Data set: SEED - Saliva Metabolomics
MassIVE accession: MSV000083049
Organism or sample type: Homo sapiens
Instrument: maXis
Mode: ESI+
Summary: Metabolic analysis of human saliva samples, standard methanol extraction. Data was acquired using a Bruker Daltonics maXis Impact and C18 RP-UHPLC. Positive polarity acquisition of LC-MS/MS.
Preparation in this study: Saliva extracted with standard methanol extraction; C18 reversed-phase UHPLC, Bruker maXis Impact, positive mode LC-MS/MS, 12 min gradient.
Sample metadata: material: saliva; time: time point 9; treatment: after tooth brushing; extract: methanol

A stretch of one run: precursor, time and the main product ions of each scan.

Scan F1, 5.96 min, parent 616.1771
89.060 (19); 133.086 (32); 177.112 (13); 311.127 (26); 498.150 (18); 499.158 (8); 543.151 (7); 555.167 (26); 556.174 (13); 557.164 (330); 558.166 (138); 559.169 (27); 614.181 (79); 616.176 (999)

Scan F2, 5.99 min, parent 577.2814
89.060 (35); 133.085 (27); 142.939 (212); 177.113 (23); 311.126 (999); 312.129 (123); 313.125 (38); 329.137 (41)

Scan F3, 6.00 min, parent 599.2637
89.060 (58); 133.086 (57); 142.939 (216); 311.127 (999); 312.130 (197); 313.125 (101); 329.137 (70); 599.263 (86)

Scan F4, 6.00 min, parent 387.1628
136.921 (999); 138.917 (47); 154.933 (744); 172.943 (597); 190.953 (334); 208.963 (54); 243.164 (40); 261.173 (45); 272.835 (42); 305.108 (210); 323.119 (244); 341.129 (320); 342.133 (74); 359.142 (107)

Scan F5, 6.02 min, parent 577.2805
89.060 (51); 133.086 (56); 142.938 (206); 311.126 (999); 312.130 (152); 313.125 (27); 329.140 (56)

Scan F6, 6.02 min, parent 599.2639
89.059 (44); 133.087 (96); 142.939 (173); 177.113 (32); 311.127 (999); 312.129 (144); 313.126 (112); 329.135 (36); 599.262 (67)

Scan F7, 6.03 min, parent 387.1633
136.922 (999); 138.917 (79); 154.932 (654); 156.930 (47); 172.943 (485); 190.954 (328); 208.964 (44); 210.889 (32); 261.177 (47); 305.108 (131); 323.121 (169); 341.128 (300); 342.132 (51); 359.143 (130)

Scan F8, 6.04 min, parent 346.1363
136.922 (999); 138.921 (59); 154.933 (814); 172.944 (425); 174.945 (36); 190.955 (334); 192.880 (39); 241.145 (60); 243.165 (38); 279.179 (32); 323.117 (67); 341.130 (116)

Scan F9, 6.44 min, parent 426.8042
90.055 (500); 241.148 (188); 259.159 (222); 266.180 (528); 284.191 (919); 285.193 (145); 302.201 (921); 303.205 (145); 310.170 (678); 320.213 (163); 328.181 (999); 329.184 (219); 346.190 (309); 399.218 (135)

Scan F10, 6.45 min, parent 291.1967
112.039 (151); 115.006 (88); 128.004 (170); 182.035 (106); 223.138 (301); 235.060 (177); 241.149 (397); 254.215 (109); 259.159 (261); 266.178 (794); 277.167 (197); 282.176 (176); 284.190 (999); 285.195 (258)

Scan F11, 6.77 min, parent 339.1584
142.939 (999); 144.934 (101); 337.099 (43); 339.157 (435)

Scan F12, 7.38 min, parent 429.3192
85.102 (32); 162.949 (35); 163.020 (54); 184.070 (39); 295.197 (36); 311.295 (139); 313.207 (43); 331.216 (61); 339.221 (26); 355.195 (28); 419.256 (30); 429.319 (999)

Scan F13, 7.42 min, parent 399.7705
86.097 (88); 125.001 (62); 163.016 (180); 283.265 (47); 295.198 (94); 311.295 (999); 312.298 (166); 313.204 (88); 321.212 (238); 331.216 (159); 339.221 (452); 340.227 (148); 343.220 (57); 357.236 (199)

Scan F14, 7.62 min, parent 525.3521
140.069 (47); 184.074 (52); 199.133 (89); 283.261 (76); 312.107 (42); 478.331 (48); 525.350 (999)

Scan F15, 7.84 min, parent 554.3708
299.195 (212); 313.201 (37); 426.319 (33); 505.328 (33); 551.634 (49); 554.371 (999)

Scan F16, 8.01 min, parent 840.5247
133.087 (70); 146.981 (222); 184.074 (999); 577.524 (87); 578.520 (62); 599.508 (214); 600.503 (89); 659.599 (107); 723.494 (346); 724.496 (132); 782.569 (783); 783.573 (265); 784.577 (63); 838.631 (60)

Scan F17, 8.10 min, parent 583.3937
133.085 (37); 478.328 (41); 583.393 (999)

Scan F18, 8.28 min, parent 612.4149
89.061 (64); 117.092 (64); 389.252 (32); 447.288 (47); 612.414 (999)

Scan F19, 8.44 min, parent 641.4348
89.061 (137); 99.082 (36); 133.087 (104); 157.122 (46); 175.132 (41); 177.112 (57); 184.078 (43); 580.340 (40); 639.384 (40); 641.435 (999)

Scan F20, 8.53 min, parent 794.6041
146.982 (175); 184.074 (999); 185.078 (75); 589.554 (67); 605.551 (222); 606.555 (553); 607.558 (174); 625.517 (39); 733.514 (74); 735.531 (153); 736.534 (65); 782.570 (48); 792.593 (74); 794.608 (176)

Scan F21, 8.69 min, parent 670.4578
89.060 (98); 117.091 (98); 124.082 (110); 133.084 (145); 157.122 (47); 175.133 (60); 177.115 (100); 216.128 (39); 235.153 (50); 371.236 (43); 487.320 (40); 609.348 (51); 667.396 (58); 670.457 (999)

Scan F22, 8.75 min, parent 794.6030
133.087 (34); 146.982 (124); 184.073 (999); 185.077 (70); 605.551 (204); 606.554 (576); 607.556 (179); 608.558 (38); 733.514 (63); 735.526 (82); 736.535 (38); 782.565 (38); 792.588 (47); 794.602 (102)

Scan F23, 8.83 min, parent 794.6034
95.086 (32); 146.982 (107); 184.074 (999); 185.075 (72); 186.077 (28); 605.552 (179); 606.554 (526); 607.559 (132); 608.561 (28); 733.518 (56); 735.530 (77); 736.533 (26); 792.584 (38); 794.602 (86)

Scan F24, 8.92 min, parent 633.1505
223.064 (56); 225.061 (39); 283.052 (27); 285.009 (39); 299.061 (28); 301.061 (39); 355.067 (50); 356.069 (54); 357.067 (117); 358.070 (26); 360.032 (31); 361.024 (36); 373.096 (24); 633.151 (999)

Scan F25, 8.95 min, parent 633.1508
133.088 (48); 223.063 (67); 225.040 (43); 227.041 (65); 285.013 (56); 299.060 (58); 300.067 (46); 301.058 (75); 355.069 (94); 356.071 (86); 357.072 (111); 373.101 (51); 631.479 (40); 633.152 (999)

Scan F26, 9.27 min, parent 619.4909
125.991 (60); 331.958 (51); 337.238 (85); 339.251 (968); 340.257 (111); 393.979 (88); 413.978 (61); 415.974 (108); 455.986 (77); 475.993 (121); 477.987 (182); 540.009 (748); 558.016 (96); 619.491 (999)

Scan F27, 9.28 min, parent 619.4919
331.952 (105); 337.236 (139); 339.252 (575); 340.255 (183); 353.955 (97); 393.975 (131); 413.976 (121); 455.992 (142); 475.996 (122); 477.989 (212); 540.008 (658); 558.014 (122); 617.482 (135); 619.492 (999)

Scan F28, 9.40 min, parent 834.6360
184.074 (999); 185.078 (60); 361.274 (374); 362.279 (92); 376.391 (33); 474.370 (120); 475.377 (28); 579.534 (41); 652.606 (48); 693.617 (29); 747.497 (55); 776.592 (32); 777.594 (31); 832.701 (25)

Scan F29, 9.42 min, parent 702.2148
184.074 (856); 223.065 (370); 225.044 (132); 267.000 (142); 281.052 (200); 285.010 (216); 299.061 (335); 341.019 (205); 355.071 (999); 356.070 (349); 357.068 (195); 359.028 (330); 371.101 (211); 429.090 (223)

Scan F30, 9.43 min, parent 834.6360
146.983 (30); 184.074 (999); 185.077 (69); 361.275 (358); 362.277 (89); 474.374 (105); 579.540 (42); 652.600 (56); 693.615 (51); 694.618 (35); 747.489 (80); 774.576 (27); 776.596 (40); 834.640 (33)

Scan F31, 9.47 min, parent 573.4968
570.314 (29); 573.497 (999)

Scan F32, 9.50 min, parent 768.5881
86.097 (24); 146.982 (63); 184.074 (999); 185.077 (49); 310.311 (27); 563.545 (38); 585.522 (26); 709.514 (118); 710.519 (53); 768.585 (101)

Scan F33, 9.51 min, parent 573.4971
123.040 (22); 223.095 (21); 295.155 (22); 570.317 (42); 571.411 (22); 571.469 (44); 573.497 (999)

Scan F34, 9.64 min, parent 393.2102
98.986 (41); 184.074 (268); 236.236 (85); 264.270 (114); 265.270 (49); 393.209 (999)

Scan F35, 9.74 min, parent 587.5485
585.473 (17); 587.548 (999)

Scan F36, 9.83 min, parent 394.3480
134.096 (138); 184.073 (254); 184.889 (51); 379.317 (69); 394.345 (999)

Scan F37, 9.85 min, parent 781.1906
146.982 (107); 184.074 (999); 223.065 (95); 299.062 (108); 301.062 (61); 337.274 (79); 339.288 (67); 355.070 (157); 356.070 (135); 357.070 (138); 361.030 (72); 599.506 (56); 723.495 (55); 781.188 (898)

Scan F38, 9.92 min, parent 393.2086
184.073 (80); 264.270 (44); 391.237 (33); 393.210 (999)

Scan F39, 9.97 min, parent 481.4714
184.886 (61); 198.187 (80); 225.232 (176); 226.217 (999); 227.220 (168); 243.243 (60); 244.249 (71); 254.246 (71); 281.298 (124); 282.279 (859); 283.285 (314); 284.285 (61); 299.309 (57); 310.312 (74)

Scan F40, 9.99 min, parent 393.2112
82.946 (53); 184.074 (97); 237.107 (31); 335.184 (37); 379.314 (32); 393.210 (999)

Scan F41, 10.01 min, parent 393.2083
184.073 (143); 184.890 (44); 236.232 (38); 264.265 (74); 391.184 (52); 393.210 (999)

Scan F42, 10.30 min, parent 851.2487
184.074 (138); 223.067 (233); 225.043 (122); 299.063 (227); 355.072 (999); 356.069 (191); 357.072 (172); 359.028 (289); 360.031 (174); 371.099 (387); 373.102 (123); 429.090 (214); 430.087 (160); 445.121 (134)

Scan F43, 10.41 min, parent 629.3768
80.952 (47); 237.115 (53); 585.535 (123); 627.401 (119); 627.463 (44); 627.532 (85); 629.375 (999)

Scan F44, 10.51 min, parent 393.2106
391.174 (27); 393.210 (999)

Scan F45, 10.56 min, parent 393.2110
80.949 (29); 184.891 (41); 221.114 (23); 379.314 (25); 393.211 (999)

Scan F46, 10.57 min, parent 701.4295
138.908 (38); 184.074 (34); 198.865 (23); 223.063 (20); 228.149 (32); 299.065 (29); 355.070 (66); 645.370 (999); 646.373 (518); 647.376 (118); 648.384 (25); 701.434 (40)

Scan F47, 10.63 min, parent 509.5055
184.888 (73); 226.218 (389); 253.262 (128); 254.248 (969); 255.250 (105); 271.278 (116); 281.299 (102); 282.281 (999); 283.284 (270); 299.304 (106); 310.314 (202); 311.311 (99); 507.292 (62); 507.333 (99)

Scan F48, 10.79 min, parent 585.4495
80.949 (412); 125.024 (138); 263.162 (133); 267.120 (166); 405.696 (225); 525.288 (285); 526.284 (189); 583.300 (135); 585.449 (999)

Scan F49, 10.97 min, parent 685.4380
685.437 (999)

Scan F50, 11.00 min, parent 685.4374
685.437 (999)

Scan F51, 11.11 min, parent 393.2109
107.968 (32); 174.993 (24); 391.219 (31); 393.211 (999)

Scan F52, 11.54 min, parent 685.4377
195.098 (44); 218.920 (51); 559.521 (67); 682.550 (49); 682.635 (48); 683.438 (43); 685.436 (999)

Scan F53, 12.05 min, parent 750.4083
184.074 (41); 709.382 (999); 710.385 (479); 711.381 (522); 712.384 (207); 713.389 (35)

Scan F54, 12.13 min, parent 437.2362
184.892 (207); 185.889 (37); 437.236 (999)
